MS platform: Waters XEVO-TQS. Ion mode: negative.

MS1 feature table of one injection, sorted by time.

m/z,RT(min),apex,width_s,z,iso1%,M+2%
576.788,11.35,1.7e6,16,-,-,-
240.842,11.35,1.6e6,24,-,-,-
255.694,11.39,4.6e6,145,-,-,-
479.299,11.39,3.8e6,71,-,-,-
451.582,11.39,3.7e6,90,-,-,-
498.695,11.39,2.7e6,16,-,-,-
293.209,11.39,2.3e6,45,-,-,-
479.427,11.44,3.2e6,84,-,-,-
284.310,11.44,2.5e6,92,-,-,-
292.889,11.44,2.4e6,29,-,-,-
240.778,11.44,2.2e6,21,-,-,-
339.429,11.44,2.1e6,34,-,-,-
499.143,11.44,1.9e6,18,-,-,-
280.789,11.44,1.9e6,24,-,-,-
420.663,11.48,3.1e6,50,-,-,-
283.798,11.48,3.0e6,166,-,-,-
498.951,11.48,2.7e6,66,-,-,-
576.276,11.48,2.3e6,129,-,-,-
480.131,11.48,2.3e6,29,-,-,-
177.014,11.48,2.1e6,18,-,-,-
117.217,11.48,1.9e6,26,-,-,-
280.853,11.48,1.7e6,40,-,-,-
198.973,11.48,1.6e6,21,-,-,-
280.725,11.48,1.5e6,16,-,-,-
311.198,11.53,3.0e6,32,-,-,-
480.323,11.53,2.5e6,42,-,-,-
117.153,11.53,2.4e6,47,-,-,-
421.176,11.53,2.3e6,50,-,-,-
221.124,11.53,1.7e6,34,-,-,-
325.153,11.57,4.5e6,105,-,-,-
324.961,11.57,3.6e6,158,-,-,-
311.262,11.57,3.5e6,142,-,-,-
151.405,11.57,3.3e6,32,-,-,-
283.862,11.57,3.2e6,192,-,-,-
135.463,11.57,2.0e6,13,-,-,-
310.557,11.57,1.6e6,18,-,-,-
264.977,11.61,4.6e6,37,-,-,-
479.555,11.61,3.8e6,24,-,-,-
420.919,11.61,2.5e6,50,-,-,-
420.983,11.61,2.4e6,34,-,-,-
241.290,11.61,2.2e6,26,-,-,-
632.604,11.61,1.9e6,24,-,-,-
632.668,11.61,1.6e6,16,-,-,-
452.158,11.61,1.6e6,32,-,-,-
264.593,11.66,2.9e6,97,-,-,-
298.714,11.66,1.8e6,26,-,-,-
196.476,11.66,1.7e6,40,-,-,-
255.822,11.70,3.8e6,108,-,-,-
265.361,11.70,3.0e6,90,-,-,-
264.657,11.70,2.9e6,174,-,-,-
284.438,11.70,2.9e6,45,-,-,-
451.646,11.70,2.8e6,40,-,-,-
136.104,11.70,2.7e6,61,-,-,-
136.232,11.70,2.1e6,29,-,-,-
451.518,11.75,3.2e6,200,-,-,-
324.641,11.75,2.6e6,129,-,-,-
297.306,11.75,2.4e6,45,-,-,-
137.832,11.75,2.2e6,21,-,-,-
252.685,11.75,2.0e6,32,-,-,-
454.206,11.75,1.5e6,32,-,-,-
119.201,11.79,7.3e6,58,-,-,-
118.689,11.79,4.8e6,90,-,-,-
264.849,11.79,3.4e6,34,-,-,-
498.951,11.79,2.8e6,26,-,-,-
324.769,11.79,2.8e6,145,-,-,-
325.409,11.79,2.7e6,105,-,-,-
198.717,11.79,2.5e6,71,-,-,-
452.094,11.79,2.3e6,26,-,-,-
576.532,11.79,2.2e6,24,-,-,-
94.552,11.83,1.2e7,74,-,-,-
94.680,11.83,1.2e7,124,-,-,-
94.488,11.83,8.5e6,76,-,-,-
76.625,11.83,6.9e6,95,-,-,-
119.009,11.83,6.0e6,116,-,-,-
119.073,11.83,5.8e6,129,-,-,-
76.433,11.83,5.1e6,74,-,-,-
77.265,11.83,3.8e6,90,-,-,-
325.281,11.83,3.6e6,103,-,-,-
197.244,11.83,3.5e6,137,-,-,-
324.833,11.83,3.2e6,111,-,-,-
253.005,11.83,2.5e6,24,-,-,-
576.084,11.83,2.4e6,42,-,-,-
479.939,11.83,2.3e6,47,-,-,-
480.067,11.83,2.0e6,74,-,-,-
296.986,11.83,1.9e6,34,-,-,-
481.219,11.83,1.7e6,18,-,-,-
118.881,11.88,6.1e6,87,-,-,-
325.345,11.88,3.8e6,61,-,-,-
451.838,11.88,3.5e6,47,-,-,-
284.374,11.88,2.8e6,111,-,-,-
293.337,11.88,2.1e6,84,-,-,-
480.259,11.88,2.1e6,24,-,-,-
217.219,11.88,1.8e6,37,-,-,-
264.913,11.92,3.7e6,79,-,-,-
196.540,11.92,3.7e6,155,-,-,-
196.604,11.92,3.5e6,79,-,-,-
118.497,11.92,3.0e6,74,-,-,-
227.078,11.92,2.3e6,26,-,-,-
135.591,11.92,2.2e6,69,-,-,-
265.425,11.92,2.2e6,42,-,-,-
297.050,11.92,1.8e6,45,-,-,-
76.881,11.96,7.7e6,113,-,-,-
76.817,11.96,6.6e6,95,-,-,-
118.945,11.96,6.1e6,87,-,-,-
197.180,11.96,3.8e6,140,-,-,-
310.813,11.96,3.6e6,55,-,-,-
278.741,11.96,2.4e6,21,-,-,-
174.581,11.96,2.0e6,16,-,-,-
118.625,12.01,5.3e6,103,-,-,-
197.052,12.01,4.5e6,92,-,-,-
265.169,12.01,4.0e6,124,-,-,-
338.917,12.01,2.9e6,58,-,-,-
256.655,12.01,2.8e6,34,-,-,-
265.297,12.01,2.7e6,116,-,-,-
156.463,12.01,2.4e6,29,-,-,-
141.289,12.01,2.2e6,63,-,-,-
498.695,12.01,2.1e6,40,-,-,-
267.154,12.01,1.9e6,24,-,-,-
310.557,12.01,1.7e6,29,-,-,-
118.817,12.05,5.3e6,126,-,-,-
154.862,12.05,5.1e6,111,-,-,-
310.941,12.05,3.5e6,129,-,-,-
119.329,12.05,3.0e6,124,-,-,-
179.703,12.05,2.9e6,90,-,-,-
282.582,12.05,2.7e6,95,-,-,-
339.365,12.05,2.6e6,47,-,-,-
267.089,12.05,2.4e6,21,-,-,-
241.738,12.05,2.1e6,37,-,-,-
310.621,12.05,1.9e6,42,-,-,-
311.390,12.05,1.7e6,13,-,-,-
325.537,12.05,1.7e6,42,-,-,-
94.360,12.05,1.5e6,18,-,-,-
221.188,12.05,1.5e6,26,-,-,-
95.128,12.10,1.1e7,126,-,-,-
94.616,12.10,1.0e7,121,-,-,-
95.256,12.10,8.3e6,32,-,-,-
154.926,12.10,8.3e6,32,-,-,-
172.596,12.10,8.1e6,87,-,-,-
173.172,12.10,7.5e6,105,-,-,-
77.073,12.10,7.2e6,121,-,-,-
155.118,12.10,5.1e6,66,-,-,-
154.478,12.10,4.3e6,121,-,-,-
95.320,12.10,3.8e6,105,-,-,-
311.005,12.10,3.6e6,137,-,-,-
310.877,12.10,3.0e6,200,-,-,-
339.045,12.10,2.9e6,105,-,-,-
632.412,12.10,1.9e6,21,-,-,-
480.387,12.10,1.8e6,21,-,-,-
94.872,12.14,1.2e7,108,-,-,-
94.936,12.14,1.2e7,116,-,-,-
94.744,12.14,1.1e7,132,-,-,-
95.192,12.14,9.6e6,124,-,-,-
76.753,12.14,7.8e6,95,-,-,-
172.980,12.14,7.2e6,140,-,-,-
77.201,12.14,5.9e6,111,-,-,-
154.542,12.14,4.5e6,61,-,-,-
156.719,12.14,4.3e6,119,-,-,-
325.217,12.14,4.2e6,69,-,-,-
311.326,12.14,2.9e6,150,-,-,-
172.340,12.14,2.6e6,47,-,-,-
94.808,12.18,1.1e7,113,-,-,-
154.670,12.18,6.2e6,87,-,-,-
265.233,12.18,4.0e6,124,-,-,-
156.527,12.18,3.7e6,113,-,-,-
324.577,12.18,2.8e6,21,-,-,-
421.304,12.18,2.5e6,113,-,-,-
241.098,12.18,2.3e6,53,-,-,-
180.855,12.18,1.9e6,13,-,-,-
117.217,12.18,1.6e6,29,-,-,-
76.945,12.23,7.7e6,90,-,-,-
76.497,12.23,6.2e6,108,-,-,-
196.796,12.23,4.6e6,113,-,-,-
196.732,12.23,4.4e6,76,-,-,-
118.561,12.23,4.1e6,84,-,-,-
420.791,12.23,3.9e6,97,-,-,-
264.785,12.23,3.8e6,53,-,-,-
265.105,12.23,3.1e6,171,-,-,-
310.685,12.23,3.0e6,134,-,-,-
116.640,12.23,2.8e6,66,-,-,-
451.710,12.23,2.3e6,34,-,-,-
296.794,12.23,2.2e6,32,-,-,-
77.137,12.27,7.2e6,100,-,-,-
76.561,12.27,6.9e6,113,-,-,-
76.689,12.27,6.1e6,108,-,-,-
292.889,12.27,2.9e6,61,-,-,-
204.735,12.27,2.4e6,71,-,-,-
141.353,12.27,1.8e6,29,-,-,-
118.433,12.27,1.6e6,21,-,-,-
172.724,12.32,7.0e6,124,-,-,-
154.990,12.32,5.4e6,92,-,-,-
283.734,12.32,3.5e6,50,-,-,-
204.927,12.32,3.4e6,66,-,-,-
205.119,12.32,2.3e6,26,-,-,-
227.014,12.32,2.2e6,13,-,-,-
154.606,12.36,5.2e6,108,-,-,-
157.231,12.36,4.7e6,55,-,-,-
310.749,12.36,4.1e6,111,-,-,-
155.246,12.36,3.8e6,105,-,-,-
498.567,12.36,3.5e6,50,-,-,-
156.655,12.36,3.4e6,182,-,-,-
221.060,12.36,3.3e6,61,-,-,-
293.081,12.36,3.0e6,90,-,-,-
157.295,12.36,2.9e6,47,-,-,-
240.970,12.36,2.3e6,45,-,-,-
151.405,12.36,2.2e6,24,-,-,-
176.886,12.36,2.2e6,119,-,-,-
293.017,12.36,2.2e6,69,-,-,-
297.114,12.36,2.1e6,47,-,-,-
267.025,12.36,2.0e6,32,-,-,-
77.009,12.40,7.6e6,108,-,-,-
155.182,12.40,3.9e6,140,-,-,-
205.055,12.40,2.9e6,42,-,-,-
156.463,12.40,2.8e6,53,-,-,-
420.983,12.40,2.7e6,37,-,-,-
220.868,12.40,2.7e6,18,-,-,-
241.162,12.40,2.6e6,61,-,-,-
576.468,12.40,2.2e6,34,-,-,-
398.643,12.40,2.1e6,13,-,-,-
498.439,12.40,2.0e6,45,-,-,-
173.108,12.45,8.9e6,97,-,-,-
135.911,12.45,4.5e6,16,-,-,-
136.168,12.45,4.4e6,32,-,-,-
135.783,12.45,3.8e6,174,-,-,-
135.719,12.45,3.6e6,50,-,-,-
284.310,12.45,3.5e6,82,-,-,-
284.054,12.45,3.1e6,132,-,-,-
339.301,12.45,3.1e6,32,-,-,-
310.621,12.45,2.7e6,29,-,-,-
324.705,12.45,2.6e6,34,-,-,-
198.845,12.45,2.6e6,55,-,-,-
632.156,12.45,2.5e6,21,-,-,-
280.789,12.45,2.0e6,61,-,-,-
180.279,12.45,1.8e6,69,-,-,-
480.195,12.45,1.6e6,40,-,-,-
119.137,12.49,5.3e6,124,-,-,-
176.630,12.49,3.5e6,21,-,-,-
256.206,12.49,3.4e6,227,-,-,-
135.847,12.49,3.2e6,142,-,-,-
220.996,12.49,3.0e6,34,-,-,-
118.753,12.54,5.6e6,121,-,-,-
173.236,12.54,4.9e6,121,-,-,-
198.973,12.54,3.1e6,87,-,-,-
292.825,12.54,2.7e6,76,-,-,-
339.365,12.54,2.6e6,18,-,-,-
116.576,12.54,2.6e6,47,-,-,-
177.078,12.54,2.6e6,55,-,-,-
293.209,12.54,2.5e6,74,-,-,-
179.575,12.54,2.2e6,18,-,-,-
196.476,12.54,2.1e6,58,-,-,-
256.526,12.58,3.2e6,103,-,-,-
253.133,12.58,2.5e6,47,-,-,-
499.079,12.58,2.3e6,45,-,-,-
240.842,12.58,1.9e6,34,-,-,-
280.917,12.58,1.9e6,16,-,-,-
396.978,12.58,1.9e6,21,-,-,-
220.740,12.58,1.7e6,42,-,-,-
254.606,12.62,6.8e6,213,-,-,-
94.424,12.62,5.6e6,103,-,-,-
196.988,12.62,4.7e6,116,-,-,-
196.860,12.62,4.3e6,105,-,-,-
325.089,12.62,4.0e6,124,-,-,-
196.668,12.62,3.8e6,100,-,-,-
156.591,12.62,3.7e6,58,-,-,-
241.098,12.62,3.0e6,58,-,-,-
338.981,12.62,3.0e6,119,-,-,-
338.725,12.62,2.9e6,34,-,-,-
498.823,12.62,2.9e6,113,-,-,-
498.887,12.62,2.5e6,100,-,-,-
197.308,12.62,2.4e6,45,-,-,-
232.967,12.62,2.3e6,40,-,-,-
256.590,12.62,2.2e6,74,-,-,-
177.142,12.62,2.0e6,45,-,-,-
252.813,12.62,2.0e6,58,-,-,-
172.660,12.67,7.3e6,113,-,-,-
196.924,12.67,6.1e6,84,-,-,-
154.734,12.67,5.7e6,92,-,-,-
311.070,12.67,3.7e6,105,-,-,-
284.182,12.67,3.0e6,134,-,-,-
176.694,12.67,3.0e6,71,-,-,-
264.721,12.67,3.0e6,134,-,-,-
176.758,12.67,2.9e6,21,-,-,-
175.093,12.67,2.1e6,21,-,-,-
297.050,12.67,1.9e6,16,-,-,-
311.454,12.67,1.8e6,61,-,-,-
199.229,12.67,1.6e6,18,-,-,-
172.532,12.71,6.2e6,95,-,-,-
154.798,12.71,5.8e6,58,-,-,-
256.014,12.71,4.7e6,116,-,-,-
155.054,12.71,4.6e6,84,-,-,-
157.167,12.71,4.6e6,55,-,-,-
135.975,12.71,4.0e6,113,-,-,-
136.104,12.71,3.5e6,100,-,-,-
420.855,12.71,3.3e6,69,-,-,-
339.237,12.71,3.3e6,40,-,-,-
199.037,12.71,3.2e6,76,-,-,-
240.906,12.71,3.0e6,69,-,-,-
180.215,12.71,3.0e6,61,-,-,-
176.822,12.71,2.9e6,108,-,-,-
256.911,12.71,2.8e6,29,-,-,-
220.548,12.71,2.8e6,47,-,-,-
177.014,12.71,2.6e6,53,-,-,-
311.390,12.71,2.3e6,24,-,-,-
632.540,12.71,2.2e6,16,-,-,-
269.074,12.71,1.9e6,21,-,-,-
172.916,12.76,7.6e6,100,-,-,-
119.265,12.76,6.2e6,100,-,-,-
256.398,12.76,3.9e6,140,-,-,-
339.173,12.76,3.3e6,95,-,-,-
284.246,12.76,2.7e6,198,-,-,-
399.027,12.76,2.4e6,32,-,-,-
421.240,12.76,2.4e6,132,-,-,-
252.941,12.76,1.9e6,18,-,-,-
172.852,12.80,9.3e6,82,-,-,-
173.044,12.80,7.8e6,90,-,-,-
156.975,12.80,4.8e6,79,-,-,-
256.270,12.80,4.4e6,69,-,-,-
325.025,12.80,4.0e6,161,-,-,-
284.502,12.80,2.6e6,66,-,-,-
479.555,12.80,2.3e6,34,-,-,-
135.591,12.80,2.2e6,61,-,-,-
398.707,12.80,2.0e6,21,-,-,-
256.334,12.84,4.4e6,45,-,-,-
265.041,12.84,3.7e6,166,-,-,-
199.101,12.84,3.5e6,116,-,-,-
265.361,12.84,2.4e6,32,-,-,-
281.109,12.84,2.3e6,29,-,-,-
257.103,12.84,2.2e6,21,-,-,-
172.340,12.84,2.2e6,37,-,-,-
297.114,12.84,2.1e6,24,-,-,-
268.882,12.84,1.9e6,32,-,-,-
256.975,12.89,2.6e6,37,-,-,-
278.741,12.89,2.0e6,40,-,-,-
197.116,12.93,4.1e6,108,-,-,-
498.631,12.93,2.9e6,66,-,-,-
264.785,12.97,3.4e6,103,-,-,-
420.919,12.97,3.3e6,79,-,-,-
117.217,12.97,2.7e6,66,-,-,-
177.206,12.97,2.5e6,32,-,-,-
241.994,12.97,1.8e6,29,-,-,-
236.873,12.97,1.5e6,18,-,-,-
324.897,13.02,3.8e6,87,-,-,-
498.695,13.02,3.4e6,11,-,-,-
498.439,13.02,3.3e6,50,-,-,-
173.300,13.02,2.9e6,111,-,-,-
498.567,13.02,2.7e6,55,-,-,-
338.725,13.02,2.5e6,16,-,-,-
179.639,13.02,1.6e6,13,-,-,-
256.783,13.06,3.4e6,24,-,-,-
198.909,13.06,3.0e6,50,-,-,-
338.661,13.06,2.2e6,34,-,-,-
452.734,13.06,2.1e6,24,-,-,-
156.911,13.11,4.3e6,113,-,-,-
136.040,13.11,3.2e6,158,-,-,-
449.597,13.11,2.6e6,53,-,-,-
154.414,13.11,2.4e6,134,-,-,-
220.868,13.11,2.4e6,42,-,-,-
254.478,13.11,2.2e6,29,-,-,-
498.951,13.11,2.2e6,50,-,-,-
240.970,13.11,2.2e6,26,-,-,-
280.725,13.11,1.9e6,29,-,-,-
157.103,13.15,4.4e6,155,-,-,-
338.917,13.15,3.8e6,69,-,-,-
283.990,13.15,2.9e6,190,-,-,-
339.045,13.15,2.4e6,42,-,-,-
236.681,13.15,2.0e6,21,-,-,-
452.094,13.15,1.9e6,29,-,-,-
339.301,13.15,1.8e6,55,-,-,-
256.718,13.24,3.4e6,61,-,-,-
339.173,13.24,2.6e6,53,-,-,-
498.887,13.24,2.4e6,103,-,-,-
264.721,13.24,2.0e6,13,-,-,-
221.060,13.28,3.3e6,32,-,-,-
255.950,13.28,3.3e6,203,-,-,-
420.983,13.28,2.8e6,63,-,-,-
325.409,13.28,2.6e6,55,-,-,-
292.953,13.33,3.7e6,111,-,-,-
256.911,13.33,3.4e6,29,-,-,-
421.176,13.33,2.5e6,103,-,-,-
157.295,13.33,2.4e6,26,-,-,-
296.922,13.33,2.3e6,40,-,-,-
233.031,13.33,2.2e6,16,-,-,-
421.111,13.41,3.4e6,134,-,-,-
420.919,13.41,3.2e6,32,-,-,-
280.853,13.41,3.1e6,45,-,-,-
177.142,13.41,2.8e6,53,-,-,-
338.853,13.41,2.7e6,84,-,-,-
280.981,13.41,2.2e6,24,-,-,-
292.697,13.41,2.2e6,34,-,-,-
116.576,13.46,2.7e6,40,-,-,-
180.215,13.46,2.7e6,42,-,-,-
421.047,13.46,2.2e6,32,-,-,-
324.641,13.46,2.2e6,47,-,-,-
220.740,13.46,2.2e6,26,-,-,-
176.630,13.46,2.1e6,18,-,-,-
292.889,13.46,2.0e6,16,-,-,-
77.201,13.50,2.4e6,18,-,-,-
135.719,13.50,1.9e6,18,-,-,-
399.283,13.50,1.8e6,24,-,-,-
398.899,13.50,1.7e6,29,-,-,-
284.438,13.55,3.5e6,82,-,-,-
